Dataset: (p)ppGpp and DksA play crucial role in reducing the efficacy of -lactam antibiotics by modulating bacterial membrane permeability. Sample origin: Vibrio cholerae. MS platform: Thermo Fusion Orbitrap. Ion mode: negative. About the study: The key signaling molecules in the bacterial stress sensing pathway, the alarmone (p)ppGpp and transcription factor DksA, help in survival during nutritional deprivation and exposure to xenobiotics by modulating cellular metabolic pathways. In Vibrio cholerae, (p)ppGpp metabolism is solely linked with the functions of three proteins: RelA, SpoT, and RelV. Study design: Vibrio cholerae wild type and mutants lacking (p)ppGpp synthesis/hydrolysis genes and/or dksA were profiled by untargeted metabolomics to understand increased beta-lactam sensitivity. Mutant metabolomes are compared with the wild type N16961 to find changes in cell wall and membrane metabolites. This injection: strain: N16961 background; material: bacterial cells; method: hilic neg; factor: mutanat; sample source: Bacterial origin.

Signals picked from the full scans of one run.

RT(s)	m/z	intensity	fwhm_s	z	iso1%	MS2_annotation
170	187.109	1.0e5	11	-	-
170	262.039	1.0e5	9	-	-
170	103.040	9.4e4	7	-	-
170	165.023	9.4e4	9	-	-
170	359.194	8.8e4	7	-	-
170	132.030	8.4e4	5	-	-
170	318.167	7.7e4	5	-	-
170	298.177	7.5e4	11	1	16
170	327.095	7.1e4	7	-	-
170	151.026	6.5e4	9	-	-
172	200.056	2.5e5	9	1	8
172	227.140	2.2e5	11	1	13	C11H19N2O3-
172	326.111	1.6e5	23	1	13
172	127.040	1.1e5	7	-	-
172	358.199	9.3e4	9	1	19
172	359.125	9.2e4	7	-	-
172	129.019	7.5e4	12	-	-
172	243.028	7.1e4	11	-	-
172	315.168	6.7e4	9	-	-
173	215.067	8.3e5	7	1	9	C8H11N2O5-
173	105.019	7.3e5	12	1	3	C3H5O4-
173	303.025	2.0e5	14	1	8
173	159.030	1.7e5	9	-	-	C6H7O5-
175	134.895	6.2e5	32	-	-
175	251.079	3.8e5	12	1	10	Deoxyinosine, C10H12N4O4 [M-H]-
175	283.264	2.7e5	215	1	18
175	149.045	1.8e5	20	1	5	C5H9O5-
175	216.051	1.6e5	12	1	9	C8H10NO6-
175	165.077	1.2e5	12	-	-
177	422.328	3.1e5	7	-	-	C25H44NO4-
177	108.902	2.5e5	12	-	-
177	110.036	2.2e5	20	-	-
177	185.022	2.1e5	16	1	6	C4H10O6P-
177	110.899	1.7e5	11	-	-
177	473.218	1.4e5	9	1	30
177	116.928	1.1e5	20	-	-
177	209.067	9.6e4	16	-	-
177	121.029	8.8e4	43	-	-
177	115.076	8.6e4	186	-	-
177	173.082	8.1e4	9	-	-
177	96.970	7.5e4	14	-	-
177	434.266	7.0e4	16	1	33
177	374.245	6.8e4	12	1	18
177	165.019	6.7e4	11	-	-
179	293.066	8.0e4	28	1	12
180	337.090	6.6e4	11	-	-
182	179.056	8.2e4	14	1	8
182	376.983	7.4e4	53	1	11
184	645.064	7.8e4	46	-	-
186	571.131	4.3e5	44	1	21	C20H24ClN8O10-
188	117.019	2.7e6	16	1	4	C4H5O4-
188	73.029	2.4e5	16	1	3
188	385.100	8.0e4	16	1	17
188	99.009	7.0e4	14	-	-
191	609.087	9.1e4	46	-	-
200	218.103	2.2e5	9	1	11
202	341.006	3.2e5	50	1	12
209	152.996	8.6e4	9	-	-	C3H6O5P-
211	351.035	1.8e5	43	1	14
211	145.014	8.6e4	39	1	8	C5H5O5-
212	365.051	2.8e5	46	1	13
212	162.839	7.7e4	30	-	-
216	267.074	1.5e7	46	1	11
216	268.071	2.1e5	46	1	9
218	303.050	2.1e6	48	1	11	C10H12ClN4O5-
218	535.154	6.6e5	43	1	22	C20H23N8O10-
218	573.110	2.7e5	43	1	21
218	330.069	1.8e5	46	1	12	C10H12N5O8-
223	231.135	8.8e4	12	1	10	C10H19N2O4-
228	110.899	1.9e5	41	-	-
230	335.881	6.6e4	16	-	-
232	150.042	1.5e6	34	1	5	guanine, C5H5N5O [M-H]-
232	133.015	8.7e4	30	-	-
232	223.975	6.6e4	18	-	-
234	186.019	1.1e5	16	-	-
234	300.182	9.9e4	12	1	16
235	143.108	6.8e5	207	-	-	C8H15O2-
235	138.020	4.0e5	215	1	7
235	108.902	2.9e5	48	-	-
235	279.039	1.6e5	7	1	10
235	116.928	8.5e4	37	-	-
235	92.928	6.9e4	25	-	-
237	177.040	2.2e5	37	1	8	2-keto-3-deoxy-d-gluconic acid, C6H10O6 [M-H]-
237	266.090	1.4e5	41	-	-	C10H12N5O4-
237	121.029	7.4e4	28	-	-
241	137.036	1.3e5	11	1	5	C6H5N2O2-
242	243.062	9.8e4	41	-	-	C9H11N2O6-
248	200.056	2.9e5	16	1	8
248	269.055	6.8e4	41	1	12	C8H14ClN2O6-
248	105.019	6.7e4	62	-	-	C3H5O4-
250	245.043	6.4e6	30	1	7	C6H14O8P-
250	318.976	3.3e5	28	1	7
250	491.094	1.4e5	20	1	15
250	392.909	8.9e4	30	1	9
250	468.838	6.8e4	30	1	7
251	146.046	2.2e5	11	1	5
251	529.050	1.2e5	21	1	14
255	121.029	7.2e4	44	-	-
255	466.133	6.9e4	25	1	17
257	390.082	7.5e4	44	1	15
258	283.078	2.2e5	28	1	10
258	242.078	1.5e5	41	1	11	C9H12N3O5-
260	105.019	8.0e4	14	-	-	C3H5O4-
271	128.035	5.8e5	11	1	5
274	318.061	1.7e6	34	1	11
274	215.033	1.1e6	37	1	6
274	244.083	1.9e5	18	1	12	C10H14NO6-
274	279.039	1.8e5	9	-	-
274	303.050	1.1e5	7	-	-
274	274.093	7.2e4	7	-	-
276	164.072	1.2e6	53	1	10	C9H11NO2 [M-H]-
276	354.106	1.2e5	44	1	15	C13H16N5O7-
278	393.991	9.2e4	39	1	11
278	150.042	8.1e4	30	-	-	C5H4N5O-
278	465.926	6.5e4	39	1	12
280	256.060	3.5e6	57	1	9	C8H15ClNO6-
281	283.069	4.2e5	12	1	11
281	220.083	1.2e5	44	1	10	C8H14NO6-
283	280.104	8.4e4	44	-	-
285	130.087	2.5e6	43	1	6	C6H12NO2-
285	179.056	1.7e5	36	1	7
287	97.066	1.8e5	25	1	6
289	117.019	9.4e5	12	1	4
290	73.029	9.4e4	14	-	-
292	185.046	3.7e5	25	1	9	C8H9O5-
292	141.056	2.0e5	23	-	-	C7H9O3-
292	283.082	1.2e5	32	-	-
294	358.014	8.1e4	37	-	-
296	282.085	8.9e6	34	1	11
296	565.176	2.4e5	28	1	25	C20H25N10O10-
296	380.062	2.1e5	34	1	15	C10H15N5O9P-
296	356.017	2.0e5	37	-	-
296	366.046	1.5e5	36	1	15
296	603.133	7.1e4	27	1	20
297	601.153	1.2e6	34	1	22	C20H26ClN10O10-
297	675.086	7.6e4	34	-	-
299	267.074	2.6e5	16	1	10
299	303.050	9.4e4	16	-	-	C10H12ClN4O5-
301	237.062	2.4e5	27	1	10	C8H13O8-
301	279.039	1.6e5	16	1	9
301	391.994	1.3e5	41	-	-
301	467.923	6.8e4	39	-	-
306	261.055	3.4e5	14	1	10	C9H13N2O5S-
306	283.078	1.3e5	12	1	10
308	108.902	2.2e5	34	-	-
308	92.928	8.3e4	28	-	-
310	110.899	1.5e5	32	-	-
310	215.067	8.6e4	9	-	-
312	160.842	2.5e5	27	1	3
312	199.805	8.9e4	30	-	-
312	164.836	7.9e4	23	-	-
314	115.004	1.2e6	12	1	4
314	197.808	1.7e5	30	-	-
314	195.811	1.3e5	30	-	-
314	231.015	8.8e4	9	1	8	C8H7O8-
314	71.014	7.9e4	14	-	-
314	188.936	7.5e4	12	-	-
317	148.044	5.3e5	21	1	4
321	181.072	1.1e5	12	-	-	C6H13O6-
326	217.048	2.8e5	20	1	5
326	162.839	7.2e4	9	-	-
328	215.033	1.2e6	14	1	7
329	147.030	6.4e5	11	1	5	C5H7O5-
329	179.056	2.4e5	16	1	6
329	129.019	1.8e5	11	1	6
331	116.072	1.0e6	16	1	5
335	180.067	6.7e5	16	-	-	C9H10NO3-
338	245.043	2.3e6	11	1	6	C6H14O8P-
338	114.056	5.0e5	14	1	6
338	174.041	1.0e5	11	1	6
338	318.976	8.8e4	11	-	-
342	142.975	3.4e5	53	1	4
344	217.003	2.4e5	48	-	-
344	127.001	1.0e5	50	1	5
345	257.078	1.6e5	7	-	-	C10H13N2O6-
347	237.062	1.6e5	14	1	8	C8H13O8-
349	132.946	8.4e4	37	-	-
349	261.055	7.2e4	9	-	-	C9H13N2O5S-
351	121.029	6.9e4	115	-	-
354	147.030	9.5e5	7	1	5	C5H7O5-
354	129.019	2.7e5	9	-	-
356	174.041	2.2e5	7	-	-
356	159.077	7.4e4	9	-	-
356	399.046	6.5e4	12	1	15	C9H21O13P2-
358	115.004	2.7e6	12	1	4	C4H3O4-
358	331.055	1.1e6	14	1	11	C8H16N2O10P-
358	369.011	3.1e5	7	1	9
358	382.551	3.0e5	11	-	-
358	257.078	2.6e5	9	1	12	C10H13N2O6-
358	315.081	1.7e5	9	-	-	C10H16N2NaO8-
358	308.992	1.6e5	5	-	-
358	259.130	1.5e5	7	-	-
358	516.064	1.1e5	5	1	16
358	184.002	1.1e5	16	-	-
358	318.023	9.9e4	9	-	-
358	554.020	9.8e4	7	-	-
358	353.037	9.6e4	7	1	12
360	133.014	2.2e7	12	1	4	C4H5O5-
360	338.544	4.4e5	9	2	23
360	678.096	2.5e5	9	1	22
360	306.077	2.3e5	12	-	-
360	71.014	2.1e5	12	-	-
360	245.114	1.9e5	12	1	13
360	558.065	1.3e5	12	1	18	C15H22N5O14P2-
360	644.031	8.9e4	11	1	22
360	234.062	7.3e4	7	-	-
361	606.075	1.2e6	11	1	17
361	302.534	1.1e5	11	2	20
361	264.073	9.2e4	12	-	-
361	354.000	8.9e4	14	-	-
363	88.040	5.4e5	10	1	3
363	523.168	1.4e5	9	1	22	C22H27N4O11-
365	213.017	4.4e5	11	1	5	C5H10O7P-
365	247.094	3.2e5	11	1	10	C9H15N2O6-
365	257.007	8.3e4	11	-	-
367	146.046	3.0e7	14	1	5	C5H8NO4-
367	128.035	3.2e6	14	1	6	C5H6NO3-
367	102.056	1.5e6	14	1	4
367	233.078	5.6e5	11	1	9
367	565.048	4.9e5	9	1	16	Uridine diphosphate glucose, C15H24N2O17P2 [M-H]-
367	438.584	4.9e5	7	2	35
367	488.162	3.7e5	7	1	22
367	316.044	2.6e5	12	1	10	C8H15NO10P-
367	118.051	2.6e5	12	-	-	C4H8NO3-
367	318.060	2.5e5	11	1	8	C8H17NO10P-
367	313.044	2.2e5	14	1	8
367	132.030	2.0e5	12	-	-	C4H7NO4 [M-H]-
367	244.023	1.7e5	7	-	-	C5H11NO8P-
367	376.065	1.1e5	9	1	12
367	147.043	1.0e5	16	-	-
367	878.176	8.3e4	7	-	-
367	226.996	7.8e4	9	-	-
367	132.868	7.5e4	18	-	-
367	414.021	7.1e4	9	-	-
368	168.991	1.7e6	12	1	3
368	341.109	4.0e5	11	1	12
368	98.025	2.9e5	14	1	5
368	511.107	2.8e5	7	1	17
368	401.130	2.8e5	11	1	16
368	96.960	2.2e5	12	-	-
368	362.603	1.7e5	7	2	32
368	402.668	1.4e5	9	2	37
368	403.076	9.6e4	7	-	-
368	205.035	8.5e4	14	-	-
368	571.128	8.5e4	9	1	17
368	377.086	8.1e4	11	-	-
368	513.123	8.0e4	9	-	-
370	171.006	2.2e6	16	1	3
370	191.020	1.4e6	30	1	6	Citric acid, C6H8O7 [M-H]-
370	338.989	1.2e6	9	1	7	C6H13O12P2-
370	595.664	7.8e5	9	2	50
370	341.005	7.7e5	9	1	7	C6H15O12P2-
370	323.029	6.1e5	18	1	9
370	346.056	5.7e5	16	1	11	C10H13N5O7P-
370	493.027	1.3e5	9	1	17
370	111.009	1.2e5	18	-	-
370	275.089	1.1e5	9	1	10
370	266.958	6.8e4	9	-	-
372	399.010	7.9e5	11	1	10	C8H17O14P2-
372	401.026	3.0e5	11	1	11	C8H19O14P2-
372	303.012	2.5e5	9	1	7	C7H12O11P-
372	535.085	2.0e5	9	2	38
372	343.020	1.5e5	9	-	-	C6H17O12P2-
372	305.028	1.2e5	11	-	-
372	318.512	1.1e5	9	-	-
372	470.047	8.0e4	11	1	11
372	363.034	7.1e4	11	1	8
372	217.083	7.0e4	12	-	-
374	229.012	2.4e6	16	1	6	C5H10O8P-
374	154.975	6.5e5	14	1	2
374	300.049	5.2e5	14	1	8
374	324.973	3.9e5	11	1	5
374	524.626	2.9e5	7	2	40
374	384.994	2.0e5	9	1	9
374	459.031	1.8e5	9	1	11	C10H21O16P2-
374	138.980	1.5e5	14	-	-	C2H4O5P-
374	74.025	1.2e5	12	-	-
374	347.040	1.1e5	16	1	11
374	308.978	1.1e5	9	-	-
374	211.001	8.6e4	14	-	-
374	369.000	8.4e4	9	-	-
374	243.099	7.4e4	11	-	-
375	429.021	1.8e5	11	1	10
375	489.042	1.6e5	9	1	10
375	431.036	9.9e4	9	-	-
375	290.100	7.3e4	9	-	-
375	310.958	6.9e4	9	-	-
377	326.989	4.6e5	11	1	6	C5H13O12P2-
377	322.045	4.0e5	12	1	9
377	145.062	2.3e5	9	-	-	C5H9N2O3-
377	268.983	1.6e5	12	-	-
377	415.005	9.1e4	11	-	-
377	364.945	8.1e4	11	-	-
379	289.033	3.4e5	12	1	8	C7H14O10P-
379	266.968	2.6e5	11	-	-	C3H9O10P2-
379	362.051	2.1e5	12	1	11
379	131.046	1.3e5	11	-	-
379	252.952	1.2e5	9	-	-
379	104.035	9.9e4	9	-	-
379	387.010	9.6e4	9	-	-
379	236.957	7.9e4	9	-	-
379	161.045	6.6e4	12	-	-
379	420.022	6.6e4	9	-	-
381	96.969	5.1e6	14	1	0	H2O4P-
381	259.023	3.2e6	14	1	7
381	194.947	2.0e6	11	1	0
381	176.936	1.1e6	9	-	-
381	356.999	1.1e6	11	1	6	C6H15O13P2-
381	78.959	9.3e5	14	-	-
381	292.924	5.9e5	9	-	-
381	305.069	1.7e5	9	-	-
381	232.902	1.7e5	23	-	-
381	611.145	1.3e5	9	1	27
381	454.976	1.2e5	11	1	6
381	519.052	1.1e5	12	1	14
381	428.856	1.1e5	18	-	-
381	196.895	9.4e4	14	-	-
382	214.049	6.6e6	9	1	5	C5H13NO6P-
382	312.026	8.7e5	9	1	5	C5H16NO10P2-
382	474.078	1.5e5	7	1	14	C11H26NO15P2-
382	507.979	8.4e4	11	-	-
382	429.105	7.5e4	9	-	-
384	349.982	1.1e5	9	-	-
384	447.958	8.3e4	11	-	-
386	460.205	3.1e5	9	1	21	C18H30N5O9-
386	289.116	8.3e4	9	-	-
388	389.168	3.2e5	7	1	18	C15H25N4O8-
388	330.879	1.6e5	23	-	-
390	425.081	8.8e4	9	1	18
390	368.835	8.1e4	18	-	-
391	318.131	1.5e5	9	1	19	C12H20N3O7-
395	170.902	8.4e4	30	-	-
398	154.062	2.0e5	34	1	7	histidine, C6H9N3O2 [M-H]-
402	563.183	1.4e5	9	1	22
402	503.162	1.1e5	7	1	20
406	155.002	7.5e4	41	-	-
411	235.076	2.0e5	11	1	9	C8H15N2O4S-
414	665.215	9.9e4	7	1	25
414	189.088	8.4e4	9	-	-
416	132.946	1.4e5	32	-	-
425	294.903	2.6e5	10	1	7
427	156.991	3.4e7	10	1	4
427	352.945	3.9e6	9	1	9
427	142.975	3.6e6	10	1	3
427	254.968	2.4e6	9	1	7
427	450.922	1.8e6	7	1	11
427	310.935	9.3e5	10	1	6
427	408.911	8.3e5	7	1	8
427	338.929	6.7e5	7	1	7
427	548.899	6.6e5	7	1	13
427	506.888	5.5e5	7	1	8
427	436.906	3.5e5	7	1	11
427	240.952	2.9e5	9	1	5
427	392.880	2.7e5	10	1	9
427	686.811	2.6e5	7	-	-
427	588.834	2.5e5	7	-	-
427	132.946	2.3e5	12	-	-
427	490.857	1.8e5	9	1	14
427	394.896	1.6e5	9	-	-
427	534.884	1.6e5	7	-	-
427	296.919	1.5e5	9	-	-
427	128.959	1.3e5	12	-	-
427	784.789	1.3e5	7	-	-
427	492.873	1.2e5	7	-	-
427	688.810	1.2e5	7	-	-
427	604.866	1.1e5	7	-	-
427	648.874	1.1e5	7	-	-
427	590.833	1.0e5	7	-	-
427	550.879	9.3e4	7	-	-
427	648.856	8.6e4	7	-	-
427	452.902	8.0e4	7	-	-
427	672.796	7.9e4	7	-	-
427	158.970	7.7e4	14	-	-
427	328.901	7.2e4	9	-	-
427	744.854	7.2e4	7	-	-
427	632.860	7.1e4	7	-	-
427	574.819	7.0e4	9	-	-
429	646.876	2.7e5	7	-	-
429	157.015	8.1e4	9	2	18
430	336.971	1.9e6	7	-	-
430	238.994	1.7e6	7	-	-
430	294.961	4.7e5	7	-	-
430	338.969	2.8e5	7	-	-
430	224.978	1.9e5	7	-	-
430	630.902	1.2e5	5	-	-
432	320.997	2.7e6	7	1	9
432	403.000	1.9e6	5	1	11
432	418.974	6.6e5	5	-	-
432	360.990	5.2e5	5	-	-
432	278.987	5.2e5	5	-	-
432	306.981	4.4e5	5	-	-
432	388.985	4.0e5	5	-	-
432	582.981	3.0e5	5	-	-
432	262.955	1.0e5	5	-	-
432	346.974	8.8e4	5	-	-
432	344.958	6.7e4	5	-	-
434	485.003	1.0e6	7	1	12
434	442.993	2.8e5	7	-	-
434	470.988	2.3e5	7	-	-
434	590.968	2.2e5	5	1	10
